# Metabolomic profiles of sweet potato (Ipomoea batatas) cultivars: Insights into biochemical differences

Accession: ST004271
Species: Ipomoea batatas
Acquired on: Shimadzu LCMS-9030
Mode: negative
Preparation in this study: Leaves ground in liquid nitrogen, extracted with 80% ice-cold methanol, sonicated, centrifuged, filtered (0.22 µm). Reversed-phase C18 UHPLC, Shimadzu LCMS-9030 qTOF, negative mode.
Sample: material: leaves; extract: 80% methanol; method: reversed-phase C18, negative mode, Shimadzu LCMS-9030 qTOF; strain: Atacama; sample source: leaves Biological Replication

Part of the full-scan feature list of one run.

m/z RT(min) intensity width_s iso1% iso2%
994.386 4.13 9.6e2 6 - -
547.197 4.13 2.2e3 8 - -
893.183 4.13 1.6e3 4 57 -
423.180 4.13 1.2e3 3 - -
891.330 4.13 1.2e3 4 54 -
511.187 4.13 1.1e3 3 - -
445.152 4.13 1.1e3 5 - -
485.162 4.13 1.0e3 6 - -
496.947 4.14 3.2e3 54 - -
545.203 4.14 3.0e3 5 - -
411.166 4.14 2.5e3 5 30 -
799.293 4.14 2.2e3 18 - -
593.282 4.14 1.8e3 6 37 -
539.190 4.14 1.2e3 5 - -
579.283 4.14 1.1e3 5 - -
823.557 4.14 2.5e3 3 49 -
583.203 4.14 2.0e3 4 - -
659.241 4.14 1.8e3 6 - -
617.284 4.14 1.7e3 6 - -
567.213 4.14 1.5e3 3 - -
661.254 4.14 1.1e3 6 - -
543.212 4.14 1.1e3 6 - -
485.077 4.14 1.1e3 7 - -
556.193 4.14 9.7e2 2 - -
519.116 4.15 2.8e3 5 - -
623.143 4.15 1.7e3 8 43 -
463.200 4.15 1.1e3 5 - -
563.215 4.15 1.0e3 7 - -
547.107 4.15 1.0e3 5 - -
681.278 4.15 3.9e3 6 42 -
513.202 4.15 3.5e3 6 - -
381.123 4.15 2.3e3 4 - -
667.317 4.15 1.2e3 5 - -
761.278 4.15 1.1e3 3 - -
495.113 4.15 1.0e3 1 - -
627.269 4.15 1.9e3 6 - -
615.270 4.15 1.8e3 6 - -
335.117 4.15 1.7e3 5 - -
493.178 4.15 1.5e3 12 - -
557.192 4.15 1.5e3 3 - -
533.162 4.15 1.2e3 7 - -
497.950 4.15 9.6e2 15 - -
469.221 4.16 2.9e3 8 33 51
459.187 4.16 1.6e3 5 - -
391.198 4.16 1.3e3 4 - -
655.282 4.16 1.1e3 6 - -
526.193 4.16 1.1e3 4 - -
291.091 4.16 2.9e3 5 - -
333.105 4.16 2.4e3 3 - -
610.205 4.16 1.8e3 5 - -
514.206 4.16 1.1e3 6 - -
725.359 4.16 2.6e3 6 - -
989.623 4.16 2.5e3 2 58 28
482.176 4.16 2.5e3 10 38 -
537.256 4.16 1.0e3 3 - -
595.144 4.16 1.0e3 3 - -
945.597 4.17 3.6e3 4 56 31
595.291 4.17 2.2e3 5 - -
771.367 4.17 1.9e3 5 42 -
993.382 4.17 1.9e3 9 - -
683.284 4.17 1.1e3 3 - -
775.472 4.17 3.0e3 4 49 -
725.245 4.17 1.7e3 6 - -
563.106 4.17 1.4e3 4 - -
792.494 4.17 1.3e3 4 - -
637.288 4.17 1.1e3 5 - -
527.214 4.17 1.1e3 4 - -
969.599 4.17 1.0e3 4 - -
511.095 4.17 9.7e2 2 - -
789.484 4.18 2.3e3 4 38 -
711.397 4.18 2.0e3 4 - -
577.286 4.18 1.6e3 5 - -
596.304 4.18 1.3e3 4 48 -
501.202 4.18 1.2e3 6 - -
520.120 4.18 1.1e3 5 - -
597.262 4.18 1.4e3 3 - -
515.215 4.18 1.2e3 3 - -
409.163 4.18 1.2e3 4 - -
795.435 4.18 1.1e3 4 58 -
607.297 4.18 1.1e3 7 - -
726.357 4.18 1.0e3 3 - -
740.494 4.18 2.1e3 4 39 -
595.279 4.18 1.8e3 4 - -
409.119 4.18 1.7e3 3 - -
759.481 4.18 1.5e3 4 - -
609.148 4.18 1.5e3 2 - -
809.450 4.18 1.0e3 5 67 -
887.450 4.18 9.8e2 7 54 -
425.148 4.18 9.8e2 5 - -
791.492 4.19 3.4e3 4 - -
423.167 4.19 2.4e3 5 - -
576.233 4.19 2.2e3 5 - -
709.252 4.19 1.3e3 4 - -
726.513 4.19 2.2e3 4 - -
712.400 4.19 1.4e3 3 - -
867.239 4.19 1.0e3 1 - -
895.142 4.19 1.4e3 6 52 -
767.279 4.19 1.1e3 2 - -
447.001 4.19 1.0e3 6 - -
313.968 4.20 2.9e3 2 - -
469.167 4.20 2.8e3 8 - -
523.186 4.20 1.8e3 7 - -
907.199 4.20 1.6e3 4 - -
353.130 4.20 1.3e3 6 - -
413.033 4.20 9.8e2 2 - -
570.237 4.20 2.0e3 4 - -
389.255 4.20 1.4e3 6 - -
707.235 4.20 1.1e3 8 - -
275.113 4.21 1.9e3 4 - -
409.169 4.21 1.4e3 5 - -
920.202 4.21 1.4e3 4 - -
299.056 4.21 1.3e3 5 - -
576.734 4.21 1.2e3 4 - -
535.276 4.21 1.2e3 8 - -
831.331 4.21 3.9e3 8 43 -
271.025 4.21 2.1e3 6 - -
478.015 4.21 1.7e3 6 - -
481.211 4.21 1.5e3 5 - -
408.121 4.21 1.4e3 5 - -
811.027 4.21 1.1e3 4 57 -
573.235 4.22 2.2e3 4 - -
457.183 4.22 1.9e3 4 - -
409.628 4.22 1.2e3 2 - -
525.255 4.22 1.2e3 7 - -
355.147 4.22 1.1e3 6 - -
319.166 4.22 2.1e3 5 - -
571.239 4.22 2.1e3 8 - -
475.153 4.22 1.7e3 7 - -
827.022 4.22 1.4e3 5 - -
644.208 4.22 1.3e3 8 - -
523.216 4.22 1.2e3 7 - -
641.242 4.22 9.8e2 2 - -
410.472 4.22 9.6e2 2 - -
919.200 4.23 3.0e3 4 - -
468.163 4.23 2.7e3 5 - -
459.261 4.23 2.3e3 8 27 -
534.209 4.23 1.8e3 6 - -
577.278 4.23 1.7e3 2 - -
913.282 4.23 1.7e3 5 62 -
496.115 4.23 1.6e3 7 - -
593.227 4.23 1.0e3 12 - -
935.263 4.23 9.7e2 5 - -
314.043 4.23 4.3e3 7 - -
299.020 4.23 3.0e3 6 - -
421.118 4.23 1.7e3 5 - -
409.401 4.23 1.2e3 2 - -
643.205 4.23 3.6e3 6 - -
525.201 4.23 1.8e3 8 - -
885.185 4.23 1.3e3 4 - -
601.228 4.23 1.2e3 10 - -
412.027 4.24 4.0e3 6 - -
973.342 4.24 1.3e3 5 46 -
649.308 4.24 1.1e3 9 - -
328.997 4.24 3.7e3 1 - -
661.252 4.24 1.1e3 4 - -
639.267 4.24 1.0e3 11 - -
479.011 4.24 9.9e2 6 - -
617.225 4.24 3.5e3 6 39 -
667.283 4.24 2.5e3 8 35 -
281.107 4.24 1.7e3 4 - -
501.235 4.24 1.4e3 12 - -
421.209 4.24 1.3e3 7 - -
569.223 4.25 1.9e3 12 - -
456.171 4.25 1.8e3 5 - -
557.261 4.25 1.3e3 6 - -
595.279 4.25 1.2e3 5 - -
511.255 4.25 1.2e3 5 - -
466.984 4.25 1.0e3 6 - -
410.526 4.25 1.0e3 2 - -
410.356 4.25 9.8e2 4 - -
547.218 4.25 2.0e3 5 - -
305.069 4.25 1.8e3 20 - -
290.112 4.25 1.3e3 6 - -
947.134 4.25 1.3e3 7 - -
593.227 4.25 1.0e3 12 - -
612.182 4.26 3.9e3 12 - -
745.273 4.26 3.0e3 8 - -
583.213 4.26 1.9e3 6 - -
498.993 4.26 1.4e3 8 - -
330.070 4.26 1.1e3 7 - -
609.313 4.26 3.4e3 7 37 -
563.308 4.26 2.4e3 7 33 -
911.267 4.26 1.3e3 4 - -
517.266 4.26 2.2e3 9 - -
412.143 4.26 1.4e3 4 - -
693.149 4.26 1.1e3 11 - -
477.181 4.27 2.5e3 6 - -
447.224 4.27 2.1e3 7 35 -
599.282 4.27 1.6e3 10 39 -
746.277 4.27 1.2e3 10 - -
567.219 4.27 1.0e3 5 - -
462.243 4.27 2.2e3 13 - -
603.299 4.27 1.5e3 3 - -
629.192 4.27 1.4e3 5 - -
515.225 4.27 1.2e3 8 - -
701.283 4.27 1.2e3 8 57 -
775.285 4.27 1.1e3 5 - -
487.112 4.27 1.1e3 7 - -
633.161 4.27 1.1e3 10 - -
457.245 4.28 1.5e3 7 - -
597.160 4.28 1.4e3 5 - -
989.241 4.28 1.0e3 7 - -
464.259 4.28 1.6e3 13 - -
531.072 4.28 1.5e3 5 - -
328.974 4.28 1.3e3 2 - -
605.318 4.28 1.2e3 10 - -
367.153 4.29 3.6e3 6 - -
531.177 4.29 2.2e3 3 - -
671.136 4.29 1.7e3 5 34 -
329.004 4.29 1.5e3 1 - -
599.213 4.29 1.1e3 8 - -
339.147 4.29 1.1e3 5 - -
657.258 4.29 1.0e3 10 - -
446.248 4.29 9.6e2 8 - -
533.240 4.29 2.0e3 6 - -
993.364 4.29 1.6e3 8 - -
370.172 4.29 1.5e3 5 31 -
455.227 4.29 1.5e3 14 - -
594.235 4.29 1.3e3 7 - -
576.169 4.29 1.2e3 3 - -
589.194 4.29 3.4e3 4 43 -
451.211 4.29 2.6e3 12 32 -
545.204 4.29 2.2e3 6 - -
581.216 4.29 1.6e3 6 - -
617.262 4.29 1.1e3 3 - -
578.219 4.29 1.1e3 4 - -
559.186 4.29 1.0e3 5 - -
361.097 4.30 1.7e3 5 - -
622.208 4.30 1.5e3 4 54 -
595.144 4.30 1.4e3 5 - -
962.342 4.30 1.1e3 10 - -
621.256 4.30 3.4e3 6 - -
380.175 4.30 1.3e3 4 - -
597.224 4.30 1.2e3 6 - -
436.142 4.30 1.1e3 5 - -
506.235 4.30 1.0e3 2 - -
589.324 4.30 3.2e3 6 32 -
699.269 4.30 1.7e3 5 - -
659.271 4.30 9.9e2 6 - -
380.993 4.30 9.6e2 5 - -
453.224 4.31 3.8e3 7 - -
407.139 4.31 2.1e3 5 - -
416.160 4.31 2.1e3 4 - -
494.215 4.31 1.3e3 2 - -
639.213 4.31 9.9e2 6 - -
337.133 4.31 4.0e3 5 - -
495.239 4.31 2.0e3 8 - -
903.668 4.31 1.6e3 3 49 -
595.243 4.31 1.1e3 9 - -
695.293 4.31 9.7e2 5 - -
425.183 4.32 1.3e3 4 - -
557.201 4.32 1.3e3 4 - -
547.313 4.32 1.2e3 6 - -
622.258 4.32 1.1e3 4 - -
743.259 4.33 4.0e3 5 48 -
511.183 4.33 3.6e3 5 - -
689.317 4.33 1.4e3 4 - -
661.262 4.33 1.1e3 3 - -
771.288 4.33 9.6e2 6 - -
433.209 4.33 4.3e3 6 25 -
349.050 4.33 3.1e3 5 - -
467.195 4.33 2.3e3 5 - -
709.346 4.33 2.0e3 6 - -
966.663 4.33 1.9e3 4 60 -
621.220 4.33 1.7e3 6 63 -
547.190 4.33 1.3e3 2 - -
711.359 4.33 1.3e3 6 - -
515.252 4.33 1.2e3 4 - -
648.221 4.33 9.8e2 5 - -
439.152 4.34 3.0e3 5 30 -
696.324 4.34 1.8e3 5 92 -
577.231 4.34 1.5e3 8 - -
512.187 4.34 1.4e3 5 - -
411.176 4.34 1.1e3 3 - -
669.278 4.34 3.1e3 8 45 -
565.238 4.34 1.9e3 5 - -
493.177 4.34 1.6e3 7 - -
506.233 4.34 1.3e3 8 - -
494.213 4.34 1.2e3 2 - -
661.253 4.34 1.1e3 3 - -
537.226 4.34 2.0e3 5 - -
673.254 4.34 1.2e3 9 51 -
601.285 4.34 1.1e3 7 - -
569.257 4.34 1.0e3 5 - -
739.263 4.35 3.4e3 9 44 -
417.214 4.35 1.4e3 4 - -
561.195 4.35 1.2e3 7 - -
637.252 4.35 1.2e3 9 - -
711.267 4.35 3.7e3 4 45 25
490.281 4.35 2.8e3 5 48 -
727.264 4.35 1.8e3 6 57 -
667.288 4.35 1.8e3 7 - -
489.266 4.35 1.7e3 15 - -
675.269 4.35 1.5e3 12 - -
677.287 4.35 1.1e3 5 - -
657.222 4.35 1.0e3 6 - -
781.272 4.35 1.3e3 4 49 -
561.287 4.35 1.1e3 6 - -
641.269 4.35 9.7e2 2 - -
567.258 4.36 2.5e3 4 - -
687.233 4.36 1.4e3 6 - -
561.188 4.36 1.0e3 8 - -
663.267 4.36 4.1e3 9 39 -
481.198 4.36 2.5e3 5 - -
687.269 4.36 1.4e3 4 - -
619.278 4.36 1.4e3 10 - -
683.274 4.36 1.3e3 5 52 -
737.281 4.36 1.2e3 6 - -
831.312 4.36 1.1e3 7 - -
381.160 4.37 3.0e3 6 - -
447.259 4.37 1.0e3 12 - -
483.200 4.37 1.4e3 6 - -
533.170 4.37 1.2e3 8 - -
409.190 4.37 1.1e3 5 - -
705.253 4.37 1.0e3 3 - -
384.142 4.38 1.7e3 5 - -
583.221 4.38 1.5e3 2 - -
959.268 4.38 1.3e3 3 - -
423.655 4.38 1.2e3 2 - -
423.426 4.38 1.1e3 1 - -
541.266 4.38 1.1e3 8 - -
686.283 4.38 9.7e2 3 - -
423.398 4.38 1.3e3 2 - -
447.130 4.38 1.1e3 5 - -
855.053 4.39 1.7e3 6 - -
424.394 4.39 1.4e3 6 - -
423.549 4.39 1.6e3 5 - -
423.577 4.39 1.2e3 2 - -
329.064 4.39 1.1e3 7 - -
492.228 4.40 1.4e3 5 - -
197.808 4.40 1.3e3 4 - -
423.346 4.40 1.1e3 1 - -
424.317 4.40 1.1e3 5 71 -
425.473 4.40 1.0e3 3 - -
427.043 4.40 1.9e3 6 - -
961.151 4.40 1.6e3 8 - -
313.036 4.40 4.1e3 8 - -
872.072 4.40 2.6e3 5 - -
424.439 4.40 1.4e3 7 - -
423.279 4.40 1.1e3 3 - -
583.212 4.40 1.0e3 2 - -
162.839 4.40 1.0e3 8 - -
424.826 4.40 1.0e3 6 84 -
513.009 4.41 3.2e3 9 30 -
312.963 4.41 1.4e3 2 - -
424.538 4.41 1.3e3 6 - -
423.954 4.41 1.2e3 4 115 -
425.847 4.41 1.1e3 2 - -
577.285 4.41 2.5e3 7 - -
424.368 4.41 1.6e3 6 - -
506.995 4.41 1.1e3 8 - -
777.136 4.41 1.0e3 4 - -
160.842 4.41 1.2e3 6 - -
328.059 4.42 3.3e3 7 - -
424.266 4.42 1.5e3 6 77 -
757.274 4.42 1.1e3 10 - -
425.815 4.42 1.0e3 5 51 -
789.302 4.42 1.0e3 11 - -
399.172 4.42 9.8e2 4 - -
891.052 4.42 2.1e3 6 - -
423.666 4.42 1.9e3 2 - -
424.464 4.42 1.5e3 7 - -
423.444 4.42 1.4e3 4 - -
545.171 4.42 1.2e3 7 - -
424.415 4.42 1.2e3 6 - -
447.021 4.42 1.0e3 6 - -
423.474 4.42 2.0e3 5 76 -
424.487 4.42 1.7e3 5 - -
424.629 4.42 1.6e3 4 - -
424.567 4.42 1.2e3 5 33 -
467.189 4.42 1.0e3 3 - -
553.983 4.42 9.8e2 7 - -
344.086 4.43 1.7e3 7 - -
296.126 4.43 1.5e3 4 - -
423.398 4.43 1.4e3 2 - -
423.709 4.43 1.4e3 5 - -
426.135 4.43 1.3e3 2 - -
425.407 4.43 1.2e3 3 - -
549.235 4.43 3.4e3 8 34 -
480.999 4.43 2.7e3 8 - -
423.413 4.43 1.1e3 2 - -
413.218 4.43 9.6e2 4 - -
579.282 4.44 2.3e3 11 - -
941.173 4.44 2.1e3 7 - -
209.095 4.44 2.0e3 5 - -
542.997 4.44 1.6e3 8 - -
383.117 4.44 1.3e3 4 - -
424.341 4.44 1.3e3 7 - -
469.118 4.44 3.3e3 4 28 -
425.128 4.44 2.9e3 4 - -
423.686 4.44 1.5e3 3 - -
425.379 4.44 9.9e2 7 - -
424.986 4.44 9.8e2 6 - -
424.512 4.45 1.4e3 7 - -
423.977 4.45 1.1e3 4 - -
401.089 4.45 1.1e3 5 - -
509.177 4.45 1.0e3 5 - -
671.238 4.45 1.0e3 13 - -
446.025 4.45 2.0e3 7 - -
423.371 4.45 1.6e3 2 - -
